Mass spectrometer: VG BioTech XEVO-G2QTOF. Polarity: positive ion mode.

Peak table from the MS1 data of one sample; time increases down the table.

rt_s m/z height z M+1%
620 225.166 1.9e2 - -
620 104.105 1.5e2 - -
621 169.085 2.3e2 - -
621 186.984 2.2e2 - -
621 165.981 1.2e2 - -
621 223.992 2.4e2 - -
621 281.246 2.1e2 - -
621 182.962 1.9e2 - -
622 128.107 2.2e2 - -
622 149.022 1.9e2 - -
622 624.265 2.9e2 - -
622 178.990 1.3e2 - -
622 132.530 1.2e2 - -
623 284.912 2.6e2 - -
623 283.259 5.0e2 - -
623 255.233 2.0e2 - -
623 623.246 8.3e2 1 46
623 142.123 5.0e2 - -
623 223.986 2.9e2 - -
623 139.984 2.7e2 - -
623 163.036 2.4e2 - -
624 163.040 3.3e2 - -
624 139.991 2.3e2 - -
624 151.034 2.4e2 - -
624 623.257 6.7e2 - -
624 223.988 3.3e2 - -
624 158.117 1.8e2 - -
624 608.279 1.5e2 - -
624 91.505 3.9e2 - -
624 639.284 1.8e2 - -
625 171.147 1.6e2 - -
625 186.979 3.4e2 - -
625 160.096 2.6e2 - -
625 148.059 1.8e2 - -
625 655.321 1.5e2 - -
625 284.265 2.1e2 - -
625 163.033 1.4e2 - -
626 148.063 1.7e2 - -
626 95.042 1.5e2 - -
626 255.228 1.9e2 - -
626 182.961 1.9e2 - -
626 655.308 3.3e2 - -
626 90.508 3.0e2 - -
626 91.503 2.9e2 - -
626 637.262 2.8e2 - -
626 608.292 1.6e2 - -
626 223.985 3.6e2 - -
626 140.992 2.5e2 - -
626 147.932 2.4e2 - -
626 149.928 1.8e2 - -
626 532.325 1.6e2 - -
626 148.056 1.5e2 - -
626 145.047 1.5e2 - -
627 188.956 2.7e2 - -
627 637.268 2.4e2 - -
627 163.037 2.2e2 - -
627 284.913 1.8e2 - -
627 623.288 1.9e2 - -
627 102.126 1.9e2 - -
627 449.107 1.6e2 - -
628 283.263 6.3e2 - -
628 130.048 2.8e2 - -
628 223.992 2.3e2 - -
628 625.294 1.8e2 - -
628 239.141 1.8e2 - -
628 267.264 2.1e2 - -
628 140.995 2.4e2 - -
628 169.085 2.2e2 - -
628 148.060 2.0e2 - -
628 156.989 1.9e2 - -
628 639.279 4.1e2 - -
628 267.270 2.1e2 - -
629 173.133 4.5e2 - -
629 301.221 4.1e2 1 21
629 85.075 1.9e2 - -
629 301.214 4.2e2 - -
629 130.051 3.0e2 - -
629 182.958 2.4e2 - -
629 223.980 1.4e2 - -
629 141.982 3.2e2 - -
629 149.025 1.5e2 - -
629 156.994 1.5e2 - -
631 113.016 4.5e2 - -
631 186.981 3.8e2 - -
631 657.252 2.2e2 - -
631 284.910 2.2e2 - -
631 639.260 2.1e2 - -
631 640.295 2.0e2 - -
631 127.040 1.4e2 - -
631 532.332 1.2e2 - -
631 148.063 1.9e2 - -
631 171.149 1.8e2 - -
631 90.505 6.2e2 - -
631 139.987 5.5e2 - -
631 148.060 2.8e2 - -
632 639.271 2.8e2 - -
632 223.989 3.6e2 - -
632 639.244 2.8e2 - -
632 267.273 2.4e2 - -
632 182.962 2.4e2 - -
632 297.243 1.6e2 - -
632 224.163 4.8e2 - -
632 174.956 1.3e2 - -
633 139.984 4.0e2 - -
633 142.122 1.8e2 - -
633 149.931 1.4e2 - -
633 163.040 3.2e2 - -
633 113.014 2.6e2 - -
633 639.289 2.6e2 - -
633 640.271 2.0e2 - -
633 281.249 1.3e2 - -
633 579.290 4.4e2 - -
633 353.270 1.6e2 - -
634 579.271 1.7e2 - -
634 657.239 1.6e2 - -
634 223.987 4.3e2 - -
634 190.959 2.0e2 - -
634 635.209 1.3e2 - -
634 153.126 1.3e2 - -
635 109.520 1.4e2 - -
635 284.263 1.4e2 - -
635 99.512 1.2e2 - -
635 267.266 2.7e2 - -
635 140.995 1.9e2 - -
635 265.246 1.2e2 - -
635 112.519 3.7e2 - -
636 141.980 2.9e2 - -
636 91.504 2.3e2 - -
636 147.929 2.1e2 - -
636 281.248 1.6e2 - -
636 151.036 1.4e2 - -
636 112.523 1.2e2 - -
637 142.122 3.1e2 - -
637 579.273 2.2e2 - -
637 149.023 1.8e2 - -
637 110.017 1.4e2 - -
638 624.257 3.6e2 - -
638 113.016 3.6e2 - -
638 223.981 2.3e2 - -
638 178.993 1.3e2 - -
638 255.229 2.2e2 - -
638 156.991 1.8e2 - -
638 182.963 1.3e2 - -
638 190.960 1.9e2 - -
638 623.255 8.0e2 - -
638 111.521 5.6e2 - -
638 186.985 2.2e2 - -
638 255.234 1.9e2 - -
638 131.533 3.0e2 - -
638 137.965 1.2e2 - -
639 139.987 6.5e2 - -
639 223.989 4.1e2 - -
639 182.959 2.1e2 - -
639 101.071 1.9e2 - -
639 622.247 1.8e2 - -
639 283.262 4.7e2 - -
639 279.234 1.4e2 - -
639 113.014 3.7e2 - -
639 160.983 2.0e2 - -
639 178.990 1.4e2 - -
639 267.271 2.7e2 - -
641 281.247 1.9e2 - -
641 286.910 1.7e2 - -
641 639.286 1.7e2 - -
641 186.982 3.3e2 - -
641 284.264 1.7e2 - -
641 110.020 1.4e2 - -
641 114.017 1.4e2 - -
642 128.108 2.7e2 - -
642 149.930 1.8e2 - -
642 171.150 1.6e2 - -
642 113.018 2.8e2 - -
642 156.987 1.8e2 - -
642 85.076 1.5e2 - -
642 112.519 3.6e2 - -
642 158.120 1.6e2 - -
642 160.095 1.4e2 - -
642 91.499 2.0e2 - -
642 130.052 1.7e2 - -
642 226.181 1.3e2 - -
643 223.986 3.0e2 - -
643 142.990 1.7e2 - -
643 609.271 3.4e2 - -
643 140.995 2.3e2 - -
643 607.264 1.3e2 - -
643 225.163 1.5e2 - -
643 99.511 1.5e2 - -
644 141.983 3.7e2 - -
644 160.984 1.8e2 - -
644 610.263 1.4e2 - -
644 102.127 1.7e2 - -
644 149.021 1.3e2 - -
644 90.506 5.7e2 - -
644 174.958 1.2e2 - -
645 91.504 2.4e2 - -
645 156.992 1.8e2 - -
645 186.983 2.9e2 - -
645 132.530 1.8e2 - -
645 140.997 1.4e2 - -
645 121.062 1.5e2 - -
645 284.331 1.4e2 - -
645 224.161 7.3e2 1 24
645 102.124 1.8e2 - -
645 163.036 1.4e2 - -
646 655.275 2.0e2 1 59
646 101.070 1.4e2 - -
646 621.273 1.4e2 - -
646 283.270 2.9e2 - -
646 223.990 2.8e2 - -
646 186.975 2.0e2 - -
647 158.115 1.8e2 - -
647 354.404 1.7e2 - -
648 623.258 2.1e2 - -
649 524.375 3.3e2 - -
649 190.963 1.3e2 - -
650 637.247 4.6e2 - -
650 645.218 3.1e2 - -
651 639.438 2.5e2 1 34
651 445.303 2.0e2 - -
651 699.287 1.7e2 - -
652 622.288 2.8e2 - -
652 169.086 2.0e2 - -
652 171.139 1.9e2 - -
652 509.402 1.8e2 - -
652 641.252 1.5e2 - -
652 570.600 5.0e2 - -
652 153.126 3.4e2 - -
652 714.291 2.7e2 - -
652 223.982 2.0e2 - -
652 121.062 1.4e2 - -
652 130.160 1.3e2 - -
653 715.297 8.2e2 - -
653 640.281 6.9e2 - -
653 639.297 4.8e2 - -
653 547.355 4.3e2 - -
653 249.257 3.9e2 - -
653 591.389 3.8e2 1 28
653 255.233 3.4e2 - -
653 653.273 3.1e2 - -
653 465.384 3.0e2 - -
653 299.258 2.3e2 - -
653 173.130 2.0e2 - -
653 653.308 2.0e2 - -
653 223.995 1.8e2 - -
653 638.288 1.6e2 - -
653 717.275 1.6e2 - -
653 242.248 1.3e2 - -
653 407.269 1.2e2 - -
653 689.254 3.5e2 - -
653 297.242 3.3e2 - -
653 265.251 2.9e2 - -
653 227.197 2.2e2 - -
653 466.383 1.9e2 - -
653 723.479 1.9e2 - -
653 465.368 1.7e2 - -
653 501.088 1.5e2 - -
653 317.215 1.4e2 - -
653 321.220 1.3e2 - -
653 510.413 1.3e2 - -
654 685.287 5.6e2 1 39
654 653.258 2.7e2 - -
654 702.539 2.1e2 - -
654 503.345 2.1e2 - -
654 684.280 1.5e2 - -
655 639.265 9.0e2 - -
655 482.406 6.4e2 - -
655 421.353 4.3e2 1 27
655 526.430 4.2e2 - -
655 171.150 2.8e2 - -
655 223.988 2.7e2 - -
655 631.410 2.6e2 - -
655 679.441 2.3e2 - -
655 767.499 2.2e2 - -
655 268.083 2.2e2 - -
655 95.085 1.6e2 - -
655 235.208 1.5e2 - -
655 247.241 1.2e2 - -
656 623.301 8.5e2 - -
656 415.282 5.0e2 - -
656 110.019 3.8e2 - -
656 333.295 3.2e2 - -
656 615.410 2.9e2 - -
656 658.504 2.2e2 - -
656 633.416 1.9e2 - -
656 460.309 1.9e2 - -
656 373.259 1.8e2 - -
656 109.101 1.7e2 - -
656 381.235 1.5e2 - -
657 599.411 4.8e2 1 53
657 438.380 4.4e2 - -
657 415.277 3.7e2 - -
657 297.238 3.5e2 - -
657 269.248 3.4e2 - -
657 352.319 3.0e2 - -
657 615.397 2.0e2 - -
657 433.142 1.6e2 - -
657 311.299 1.4e2 - -
657 634.448 1.3e2 - -
657 548.370 1.3e2 - -
659 377.323 4.8e2 - -
659 673.267 4.1e2 - -
659 672.295 3.6e2 - -
659 351.195 1.5e2 - -
659 293.209 1.4e2 - -
660 671.287 4.8e2 - -
660 149.022 4.6e2 - -
660 153.131 3.9e2 - -
660 279.095 2.0e2 - -
660 790.585 1.4e2 - -
661 281.246 9.0e2 - -
661 777.257 6.5e2 - -
661 158.120 3.5e2 - -
661 354.415 2.9e2 - -
661 1273.506 2.8e2 - -
661 619.256 2.3e2 - -
662 144.979 6.6e2 - -
662 171.148 4.3e2 - -
662 136.020 2.2e2 - -
662 391.282 2.0e2 - -
662 100.077 2.0e2 - -
662 189.960 1.8e2 - -
662 170.093 1.5e2 - -
663 256.262 8.8e2 - -
663 647.231 4.1e2 - -
663 235.180 3.2e2 - -
665 667.284 7.6e2 - -
665 719.339 2.5e2 - -
665 570.461 1.3e2 - -
667 659.235 7.5e2 - -
667 655.280 5.8e2 - -
667 289.218 4.8e2 - -
667 1231.539 3.9e2 - -
667 671.250 2.9e2 - -
667 635.261 2.9e2 - -
667 685.267 2.3e2 - -
669 202.180 3.5e2 - -
669 661.232 1.9e2 - -
669 275.127 1.2e2 - -
670 657.264 7.4e2 1 40
670 245.115 2.6e2 - -
670 184.985 2.5e2 - -
670 102.074 1.6e2 - -
670 103.956 1.3e2 - -
671 273.129 4.8e2 - -
671 656.296 3.4e2 - -
671 685.254 2.0e2 - -
671 639.235 1.3e2 - -
674 673.279 3.2e2 - -
674 289.143 2.3e2 - -
674 142.095 2.3e2 - -
674 479.278 2.3e2 - -
674 136.023 2.0e2 - -
674 102.091 1.6e2 - -
674 689.300 1.5e2 - -
675 641.269 7.4e2 - -
675 200.162 5.6e2 - -
675 271.272 4.2e2 - -
675 251.184 2.4e2 - -
675 187.128 2.2e2 - -
675 451.284 1.6e2 - -
676 124.087 3.6e2 - -
676 781.517 2.1e2 - -
676 212.130 2.0e2 - -
676 70.067 1.5e2 - -
677 240.159 8.2e2 - -
677 146.979 4.8e2 - -
677 130.161 2.9e2 - -
677 112.086 2.8e2 - -
677 181.119 2.8e2 - -
678 384.348 6.5e2 - -
678 599.396 2.5e2 - -
678 641.288 2.3e2 - -
678 347.187 1.3e2 - -
679 422.308 4.9e2 - -
679 143.125 3.6e2 - -
682 354.408 3.7e2 1 29
682 153.141 3.3e2 - -
682 198.148 3.2e2 - -
682 207.155 2.0e2 - -
682 532.324 1.4e2 - -
683 349.178 3.2e2 - -
683 184.131 2.1e2 - -
683 227.184 1.5e2 - -
683 605.276 5.6e2 - -
683 651.332 3.3e2 - -
683 254.153 2.3e2 - -
683 191.959 1.6e2 - -
685 1253.518 5.9e2 - -
685 654.272 2.1e2 - -
686 651.267 2.5e2 - -
689 593.291 2.5e2 - -
689 693.229 2.3e2 - -
690 534.312 4.9e2 2 54
690 354.402 3.8e2 - -
690 479.823 3.0e2 - -
690 235.180 2.7e2 - -
690 524.350 2.0e2 2 46
691 281.295 6.6e2 - -
691 501.838 5.8e2 - -
691 1029.667 3.7e2 1 49
